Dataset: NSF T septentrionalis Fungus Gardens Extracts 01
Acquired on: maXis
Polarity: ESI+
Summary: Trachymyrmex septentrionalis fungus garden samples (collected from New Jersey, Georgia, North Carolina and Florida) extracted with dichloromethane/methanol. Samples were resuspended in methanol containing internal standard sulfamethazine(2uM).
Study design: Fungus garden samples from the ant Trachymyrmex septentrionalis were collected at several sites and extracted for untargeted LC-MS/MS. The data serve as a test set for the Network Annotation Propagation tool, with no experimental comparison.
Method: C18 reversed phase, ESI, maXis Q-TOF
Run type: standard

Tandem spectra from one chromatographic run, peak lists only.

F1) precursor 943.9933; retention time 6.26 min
Peak	Product m/z	I(rel)
1	287.1550	80
2	294.2761	85
3	306.8679	93
4	425.4812	100
5	442.4904	106
6	451.4943	133
7	517.0760	92
8	565.1702	104
9	596.9888	86
10	601.5126	86
11	612.2156	71
12	684.6396	126
13	698.7955	98
14	723.8577	128
15	725.8511	129
16	734.9565	68
17	772.4343	70
18	788.3465	76
19	847.0221	68
20	899.0641	69
21	902.0516	94
22	943.9948	999

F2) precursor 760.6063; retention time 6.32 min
Peak	Product m/z	I(rel)
1	184.0731	311
2	239.2309	129
3	313.2688	255
4	356.0605	127
5	431.1577	130
6	494.2407	138
7	496.6710	182
8	498.3804	249
9	500.3931	140
10	557.1099	115
11	575.4990	634
12	576.5105	305
13	577.5204	783
14	578.5209	342
15	604.9543	117
16	633.1414	126
17	641.9810	113
18	651.0022	115
19	672.5180	135
20	714.2243	146
21	725.4462	129
22	760.6058	999

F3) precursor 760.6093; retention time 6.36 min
Peak	Product m/z	I(rel)
1	184.0761	581
2	308.8391	77
3	313.2789	139
4	319.2691	148
5	369.2047	99
6	431.1327	83
7	480.3692	90
8	494.8358	100
9	498.3818	296
10	499.3750	77
11	505.0865	123
12	525.4612	79
13	573.4818	98
14	575.5053	522
15	576.4984	163
16	577.5333	199
17	578.5175	150
18	660.9439	99
19	662.9445	109
20	683.3212	76
21	690.9700	106
22	760.6041	999

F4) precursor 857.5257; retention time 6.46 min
Peak	Product m/z	I(rel)
1	283.0218	999
2	371.0405	135
3	371.1722	112
4	396.2205	126
5	478.8454	141
6	542.7313	114
7	554.1608	128
8	575.4991	134
9	576.5289	144
10	577.5192	171
11	579.5084	128
12	603.5471	165
13	615.4836	114
14	638.8733	118
15	639.0148	143
16	666.9818	110
17	686.1530	122
18	708.9558	110
19	710.1318	107
20	723.8902	135
21	746.9022	107
22	774.9796	143

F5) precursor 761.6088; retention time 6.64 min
Peak	Product m/z	I(rel)
1	184.0745	581
2	197.9055	115
3	236.1425	89
4	247.0891	95
5	265.2516	111
6	299.0663	112
7	313.2698	81
8	339.2891	80
9	393.2280	86
10	480.3721	208
11	481.3901	89
12	496.6682	93
13	498.3762	486
14	499.3767	149
15	575.5011	999
16	576.5016	301
17	576.8574	102
18	577.5161	657
19	578.5106	113
20	579.5164	159
21	630.5174	93
22	761.6166	748

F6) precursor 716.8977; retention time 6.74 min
Peak	Product m/z	I(rel)
1	230.1237	134
2	276.1663	120
3	300.1559	154
4	318.1098	180
5	339.2859	109
6	342.1982	101
7	369.1012	101
8	414.2684	128
9	427.9718	107
10	433.1359	199
11	433.9572	111
12	494.2773	100
13	544.2041	111
14	575.5135	187
15	577.5173	999
16	578.5120	205
17	608.0071	119
18	619.5271	102
19	643.0029	120
20	669.3960	109
21	696.3951	121
22	712.8835	158

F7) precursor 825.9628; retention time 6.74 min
Peak	Product m/z	I(rel)
1	336.1944	112
2	346.9641	112
3	356.9763	73
4	369.2176	126
5	537.3014	166
6	551.5146	103
7	553.1643	74
8	575.4948	86
9	592.9481	112
10	605.2957	94
11	650.1590	100
12	656.8427	155
13	672.6445	144
14	677.2269	124
15	693.7115	137
16	720.7368	131
17	762.9895	131
18	789.0994	112
19	821.9894	97
20	822.0364	113
21	824.0161	74
22	825.9700	999

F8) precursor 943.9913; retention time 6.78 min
Peak	Product m/z	I(rel)
1	327.1748	48
2	336.8727	64
3	418.7023	74
4	435.1822	50
5	493.2411	63
6	531.1181	63
7	541.2542	62
8	577.5038	58
9	614.0620	47
10	646.6326	70
11	673.7457	67
12	682.6394	123
13	699.4395	49
14	725.9070	56
15	726.4157	54
16	757.7808	58
17	765.0539	51
18	811.8699	49
19	826.6935	48
20	911.4189	56
21	941.4553	53
22	943.9982	999

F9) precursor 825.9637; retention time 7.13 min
Peak	Product m/z	I(rel)
1	237.2196	99
2	256.9664	147
3	282.1831	229
4	321.9908	108
5	388.0294	100
6	390.9480	116
7	394.8383	94
8	442.2604	150
9	472.8125	90
10	488.0248	124
11	537.4061	96
12	542.8302	116
13	563.5070	102
14	576.5057	210
15	581.1840	134
16	596.6970	150
17	625.6624	102
18	649.0317	110
19	658.7875	122
20	675.1882	91
21	693.9607	162
22	825.9616	999

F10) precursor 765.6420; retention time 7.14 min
Peak	Product m/z	I(rel)
1	238.1511	162
2	247.2387	202
3	253.2243	180
4	256.1769	202
5	313.2755	206
6	314.1331	174
7	337.1071	196
8	498.3793	311
9	499.3831	180
10	502.4058	759
11	576.5037	267
12	577.5216	999
13	578.5222	334
14	579.5202	334
15	611.0468	168
16	616.9910	172
17	625.5091	206
18	761.6031	647
19	762.6151	390
20	763.5132	196
21	763.6196	514
22	765.6432	851

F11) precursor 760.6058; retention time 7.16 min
Peak	Product m/z	I(rel)
1	184.0725	370
2	186.1096	24
3	201.1275	28
4	236.1528	40
5	249.0392	28
6	337.2825	27
7	350.2659	46
8	480.3654	23
9	481.3650	43
10	484.3870	27
11	497.3388	27
12	498.3783	456
13	499.3813	199
14	500.3961	74
15	575.5035	241
16	576.5103	118
17	577.5153	227
18	578.5159	58
19	578.5530	28
20	671.5261	55
21	672.5225	28
22	760.6107	999

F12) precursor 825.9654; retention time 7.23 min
Peak	Product m/z	I(rel)
1	298.8868	139
2	350.2154	172
3	444.7805	130
4	479.3405	172
5	486.8913	122
6	507.8581	190
7	551.4985	122
8	562.9615	112
9	575.5046	258
10	577.9797	153
11	578.5257	157
12	584.4328	110
13	649.0181	143
14	675.4972	168
15	706.9370	112
16	721.0881	118
17	756.9256	114
18	757.8773	151
19	790.9960	213
20	821.6843	124
21	823.0336	195
22	825.9675	999

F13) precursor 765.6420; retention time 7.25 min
Peak	Product m/z	I(rel)
1	236.1564	233
2	239.2259	159
3	333.9790	147
4	386.9278	143
5	482.3835	277
6	498.3873	253
7	499.3846	223
8	502.4083	247
9	503.4208	153
10	515.9085	155
11	553.0427	189
12	567.2299	153
13	574.1524	137
14	577.5192	846
15	578.5132	848
16	579.5234	527
17	584.3637	189
18	629.5591	141
19	761.6090	999
20	762.6181	766
21	763.6123	850
22	765.6515	569

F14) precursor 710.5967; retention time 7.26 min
Peak	Product m/z	I(rel)
1	252.9078	327
2	347.0208	358
3	356.9799	372
4	388.9152	264
5	393.1577	296
6	408.3478	269
7	413.2686	291
8	429.7173	282
9	438.1384	287
10	446.3561	421
11	447.1893	305
12	449.2128	376
13	456.3682	363
14	461.2063	430
15	464.8545	435
16	467.2046	282
17	474.3803	999
18	512.6929	439
19	534.0801	269
20	552.1094	305
21	595.2287	291
22	708.5684	291

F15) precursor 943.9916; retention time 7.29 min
Peak	Product m/z	I(rel)
1	339.2875	149
2	366.3404	151
3	424.3834	197
4	442.3971	151
5	482.2260	197
6	592.4587	151
7	617.5534	147
8	657.2869	210
9	664.5683	185
10	664.6246	310
11	665.6402	234
12	682.6395	387
13	683.6287	423
14	686.1560	161
15	750.9959	175
16	767.4807	171
17	801.6177	197
18	843.4358	165
19	856.4877	215
20	858.5185	151
21	926.7475	171
22	943.9873	999

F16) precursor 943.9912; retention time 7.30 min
Peak	Product m/z	I(rel)
1	282.2777	124
2	318.1823	99
3	354.0325	101
4	428.6953	99
5	445.9942	110
6	446.1438	119
7	498.9972	131
8	543.1273	123
9	550.6595	103
10	555.9581	114
11	579.2012	99
12	598.1732	106
13	634.9697	109
14	641.2118	103
15	671.0391	117
16	682.6308	389
17	683.6329	219
18	684.6359	107
19	779.2961	126
20	845.4475	107
21	870.9877	111
22	943.9866	999

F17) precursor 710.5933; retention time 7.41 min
Peak	Product m/z	I(rel)
1	184.0730	135
2	291.1534	123
3	308.8670	107
4	334.7482	132
5	338.1845	128
6	355.8965	135
7	359.2012	140
8	398.9279	120
9	447.3420	151
10	449.2132	235
11	457.3739	97
12	472.3588	224
13	474.3776	219
14	474.4120	125
15	475.3827	183
16	537.1797	110
17	539.1589	97
18	549.4873	122
19	558.2608	112
20	593.0375	114
21	708.5752	175
22	710.6002	999

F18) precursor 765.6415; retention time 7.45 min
Peak	Product m/z	I(rel)
1	239.2407	165
2	258.1583	132
3	339.2830	115
4	478.3575	131
5	480.3718	259
6	498.3866	479
7	499.3829	282
8	500.3813	169
9	500.4250	117
10	501.4223	153
11	502.4109	251
12	503.4115	143
13	575.5095	205
14	576.4965	117
15	577.5185	624
16	578.5153	474
17	579.5011	147
18	724.4919	165
19	761.6117	719
20	762.6190	999
21	763.6428	420
22	765.6373	631

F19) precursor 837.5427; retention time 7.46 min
Peak	Product m/z	I(rel)
1	191.9960	76
2	240.9483	100
3	265.2491	73
4	279.2260	83
5	370.7407	69
6	385.2947	81
7	416.9770	96
8	484.9201	97
9	575.5044	435
10	576.5024	328
11	577.5200	999
12	578.5133	216
13	579.5181	274
14	581.0647	77
15	604.5123	73
16	617.0853	71
17	678.9948	77
18	745.4997	77
19	777.0775	87
20	807.9644	82
21	808.0135	78
22	836.0334	132

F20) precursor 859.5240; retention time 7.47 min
Peak	Product m/z	I(rel)
1	235.1459	126
2	283.0192	999
3	312.9486	95
4	364.8791	103
5	387.0356	99
6	411.8831	132
7	502.3188	203
8	576.2455	265
9	577.3666	100
10	577.5256	169
11	578.2442	143
12	578.5266	144
13	590.5104	103
14	597.5008	133
15	603.5236	114
16	619.2242	93
17	623.5057	108
18	636.4995	93
19	728.9213	96
20	806.5645	167
21	821.4429	96
22	852.6780	106

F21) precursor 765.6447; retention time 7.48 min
Peak	Product m/z	I(rel)
1	184.0742	255
2	236.1550	268
3	451.8976	171
4	465.1677	149
5	481.3651	257
6	481.4001	181
7	498.3718	284
8	499.3752	350
9	500.3935	545
10	502.4015	211
11	504.4033	153
12	576.5229	260
13	577.5165	665
14	578.5206	503
15	579.5194	242
16	589.5309	187
17	625.5245	225
18	761.6097	432
19	762.4890	232
20	762.6196	999
21	763.6215	729
22	765.6510	419

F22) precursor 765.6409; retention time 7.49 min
Peak	Product m/z	I(rel)
1	184.0683	64
2	236.1455	87
3	260.2079	66
4	265.2502	87
5	311.2696	63
6	323.8687	69
7	412.6885	72
8	419.1690	70
9	457.0323	78
10	498.3798	178
11	499.3724	346
12	500.3966	226
13	502.4203	117
14	575.4961	73
15	577.5182	999
16	578.5218	323
17	579.5261	112
18	609.9887	64
19	761.6121	516
20	762.6211	375
21	763.6290	453
22	765.6402	372

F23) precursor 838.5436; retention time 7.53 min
Peak	Product m/z	I(rel)
1	239.2351	360
2	261.0449	149
3	265.2476	150
4	266.2846	194
5	279.1774	170
6	313.1902	114
7	430.7751	126
8	504.3589	113
9	509.4537	123
10	575.2805	132
11	575.5022	503
12	576.5056	376
13	577.5164	999
14	578.5224	482
15	597.4837	120
16	662.4783	128
17	722.7614	122
18	782.6013	164
19	783.5892	155
20	803.3241	126
21	807.9990	278
22	836.0161	161

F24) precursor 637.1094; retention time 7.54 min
Peak	Product m/z	I(rel)
1	266.9998	127
2	282.0570	107
3	285.0178	114
4	285.9374	129
5	299.0636	247
6	311.2585	131
7	329.0937	103
8	342.9897	129
9	346.9732	112
10	353.2087	174
11	357.3309	189
12	400.9892	193
13	409.0456	181
14	416.0287	215
15	421.0608	176
16	450.7979	155
17	469.7956	137
18	473.1302	114
19	516.2299	174
20	519.2520	118
21	540.3762	137
22	637.1018	999

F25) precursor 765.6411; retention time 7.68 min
Peak	Product m/z	I(rel)
1	205.2019	81
2	239.2319	95
3	240.2317	77
4	352.2793	86
5	441.2422	89
6	480.3693	112
7	498.3719	226
8	499.3843	382
9	500.3938	299
10	502.4160	233
11	513.2495	90
12	575.4886	88
13	576.5012	89
14	577.5162	456
15	578.5225	551
16	579.5302	136
17	625.5126	72
18	659.3827	70
19	761.6051	584
20	762.4870	75
21	762.6263	999
22	763.6262	390

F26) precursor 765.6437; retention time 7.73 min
Peak	Product m/z	I(rel)
1	236.1506	109
2	237.1560	74
3	352.2764	91
4	480.3666	132
5	482.3806	85
6	484.4104	95
7	488.8532	106
8	498.3850	138
9	499.3797	408
10	500.3936	219
11	502.4039	368
12	576.5137	111
13	577.5174	816
14	578.5239	460
15	578.5740	85
16	579.5344	98
17	627.8658	80
18	653.0917	72
19	761.6091	999
20	762.6213	863
21	763.6173	278
22	765.6392	514

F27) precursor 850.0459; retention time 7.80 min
Peak	Product m/z	I(rel)
1	275.1182	169
2	502.3295	68
3	575.5104	74
4	576.5107	54
5	577.5157	73
6	652.9218	45
7	808.0003	999
8	809.0030	151

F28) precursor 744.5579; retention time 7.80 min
Peak	Product m/z	I(rel)
1	194.1195	79
2	196.0354	88
3	265.2545	117
4	302.2034	79
5	308.2997	77
6	339.2971	80
7	344.0944	110
8	393.1342	60
9	451.3135	74
10	477.8018	64
11	485.3613	68
12	494.6817	79
13	543.2258	90
14	575.5022	70
15	599.5172	65
16	603.5316	999
17	604.5427	222
18	605.5309	176
19	609.4836	72
20	700.3871	67
21	726.5319	66
22	741.4991	171

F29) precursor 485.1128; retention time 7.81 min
Peak	Product m/z	I(rel)
1	210.0297	90
2	223.0614	162
3	225.0412	506
4	226.0504	402
5	227.0389	615
6	227.0702	94
7	233.0002	90
8	266.9947	102
9	268.0210	87
10	268.9995	118
11	281.0529	231
12	283.0443	194
13	284.0462	147
14	285.0419	108
15	287.0026	98
16	299.0610	198
17	300.0609	212
18	301.0596	748
19	302.0627	231
20	303.0627	159
21	304.0215	96
22	485.1126	999

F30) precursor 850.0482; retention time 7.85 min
Peak	Product m/z	I(rel)
1	275.1119	150
2	575.5020	137
3	576.4974	45
4	577.5145	68
5	808.0037	999
6	809.0101	97
